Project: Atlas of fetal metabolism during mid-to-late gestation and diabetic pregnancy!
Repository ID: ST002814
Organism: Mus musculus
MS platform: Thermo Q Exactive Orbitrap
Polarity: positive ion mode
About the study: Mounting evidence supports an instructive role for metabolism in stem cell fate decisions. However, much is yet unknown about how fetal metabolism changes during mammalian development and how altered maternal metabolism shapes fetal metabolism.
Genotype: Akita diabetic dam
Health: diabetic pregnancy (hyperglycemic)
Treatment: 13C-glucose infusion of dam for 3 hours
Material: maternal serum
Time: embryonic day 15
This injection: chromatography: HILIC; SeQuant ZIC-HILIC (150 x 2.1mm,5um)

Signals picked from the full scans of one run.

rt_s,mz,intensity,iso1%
729,128.070,1.7e4,-
732,173.109,4.3e4,-
736,212.062,4.2e4,-
736,212.084,3.1e4,-
736,192.079,2.7e4,-
736,469.013,2.4e4,-
736,130.050,1.4e4,-
736,311.034,1.1e4,-
739,175.134,3.5e4,-
739,207.091,2.1e4,-
739,402.163,1.7e4,-
739,212.053,1.1e4,-
742,175.103,4.0e4,-
742,321.223,2.1e4,-
742,175.076,1.6e4,-
742,285.068,1.4e4,-
742,134.044,1.1e4,-
746,175.055,3.3e5,10
746,175.126,3.1e5,-
746,175.125,1.8e5,-
746,343.205,9.4e4,-
746,365.187,8.0e4,-
746,130.097,4.9e4,-
746,73.063,1.7e4,-
746,375.079,1.6e4,-
746,331.043,1.5e4,-
746,201.159,1.1e4,-
746,325.142,1.0e4,-
746,220.181,9.7e3,-
749,349.229,3.6e5,14
749,158.092,1.9e5,9
749,371.211,1.7e5,14
749,219.108,1.2e5,15
749,178.128,7.1e4,-
749,70.065,6.5e4,-
749,235.056,2.6e4,-
749,368.195,2.4e4,-
749,317.059,2.1e4,-
749,389.126,2.0e4,-
749,539.298,1.7e4,-
749,223.096,1.3e4,-
749,160.133,1.0e4,-
749,166.086,9.4e3,-
752,219.082,1.5e5,10
752,175.131,7.5e4,-
752,213.074,6.2e4,-
752,175.104,5.8e4,-
752,295.076,4.7e4,-
752,201.115,3.1e4,-
752,393.192,2.9e4,-
752,253.095,2.4e4,-
752,408.187,2.1e4,-
752,157.108,1.6e4,-
752,475.038,1.6e4,-
752,235.097,1.5e4,-
752,280.161,1.3e4,-
752,191.127,9.5e3,-
752,139.050,8.6e3,-
752,184.133,7.7e3,-
755,175.091,3.2e5,11
755,175.152,8.5e4,-
755,179.090,2.5e4,-
755,327.007,2.1e4,-
755,243.136,1.7e4,-
755,252.143,1.4e4,-
755,111.055,1.3e4,-
755,215.163,1.1e4,-
755,392.286,9.5e3,-
759,231.068,3.0e4,-
759,176.092,1.9e4,-
759,174.112,1.5e4,-
759,101.071,1.0e4,-
759,194.138,9.1e3,-
762,175.181,2.0e5,-
762,142.086,1.5e4,-
762,177.112,1.5e4,-
762,897.829,1.3e4,105
762,173.136,9.7e3,-
765,175.060,1.1e5,-
765,144.982,3.6e4,-
765,212.105,3.0e4,-
765,244.190,8.8e3,-
765,115.075,8.4e3,-
769,175.055,1.5e5,-
769,189.163,7.2e4,-
769,189.202,5.4e4,-
769,189.125,4.9e4,-
769,212.011,3.7e4,-
769,189.141,2.4e4,-
769,171.137,1.7e4,-
769,217.179,1.3e4,-
769,169.133,1.2e4,-
769,204.122,9.3e3,-
772,211.116,1.1e5,10
772,144.113,4.7e4,-
772,400.221,3.7e4,-
772,233.124,1.6e4,-
772,134.100,1.5e4,-
772,172.096,1.5e4,-
772,309.092,1.2e4,-
772,212.073,1.2e4,-
772,336.914,1.0e4,-
772,117.066,7.7e3,-
772,244.117,7.4e3,-
772,184.966,6.4e3,-
775,190.131,1.0e5,-
775,189.105,8.3e4,-
775,189.126,6.0e4,-
775,189.160,5.9e4,-
775,212.060,4.5e4,-
775,233.098,2.5e4,-
775,155.106,2.1e4,-
775,189.151,1.8e4,-
775,141.113,1.4e4,-
775,172.107,1.3e4,-
775,168.123,1.3e4,-
775,227.211,1.1e4,-
775,145.097,8.6e3,-
775,128.107,8.5e3,-
775,114.055,8.5e3,-
775,300.927,8.3e3,-
779,189.205,4.4e4,-
779,189.169,1.4e4,-
782,189.067,5.8e4,-
782,90.092,1.1e4,-
785,416.026,7.8e3,-
785,123.117,7.0e3,-
785,118.052,6.9e3,-
789,147.160,2.2e4,-
789,148.096,8.6e3,-
789,321.912,6.7e3,-
792,212.174,3.5e4,-
792,176.961,1.2e4,-
792,212.148,9.3e3,-
792,380.893,8.9e3,-
792,246.921,7.2e3,-
792,166.097,6.8e3,-
792,198.112,5.7e3,-
796,391.959,2.4e4,-
796,402.874,7.7e3,-
796,399.889,7.5e3,-
796,205.118,6.3e3,-
800,161.128,1.1e5,7
800,318.938,1.9e4,-
800,244.932,1.7e4,-
800,257.149,1.3e4,-
800,217.022,1.0e4,-
800,357.972,6.8e3,-
800,444.892,6.2e3,-
800,117.139,5.7e3,-
800,142.938,4.9e3,-
803,212.063,3.7e4,-
803,313.982,2.6e4,-
803,322.909,2.5e4,-
803,147.161,1.8e4,-
803,212.053,1.2e4,-
803,302.916,8.9e3,-
803,395.918,8.1e3,-
803,390.963,7.1e3,-
803,153.091,7.0e3,-
803,200.128,6.6e3,-
803,202.107,5.6e3,-
806,400.886,2.6e4,18
806,295.972,9.7e3,-
806,324.898,7.8e3,-
806,317.941,6.7e3,-
806,201.123,6.5e3,-
806,338.883,4.9e3,-
810,396.914,2.5e4,-
810,129.066,6.4e3,-
810,278.902,5.8e3,-
817,104.059,6.2e3,-
817,180.101,5.5e3,-
820,257.932,2.0e5,-
820,274.958,6.6e4,-
820,279.914,3.8e4,-
820,284.869,3.6e4,-
820,408.992,1.2e4,-
820,136.042,1.2e4,-
820,306.851,8.7e3,-
820,469.017,8.3e3,-
820,325.895,7.7e3,-
820,117.102,7.5e3,-
824,262.887,7.3e4,-
824,434.890,3.6e4,-
824,417.864,1.8e4,-
824,439.846,1.4e4,-
824,387.010,1.1e4,-
824,104.082,6.6e3,-
824,177.054,5.8e3,-
827,315.079,2.0e5,11
827,315.157,2.7e4,-
827,147.076,2.4e4,-
827,230.990,7.8e3,-
827,104.043,7.4e3,-
827,95.061,5.8e3,-
831,212.057,1.9e4,-
831,147.094,1.9e4,-
831,342.201,7.8e3,-
831,134.081,6.0e3,-
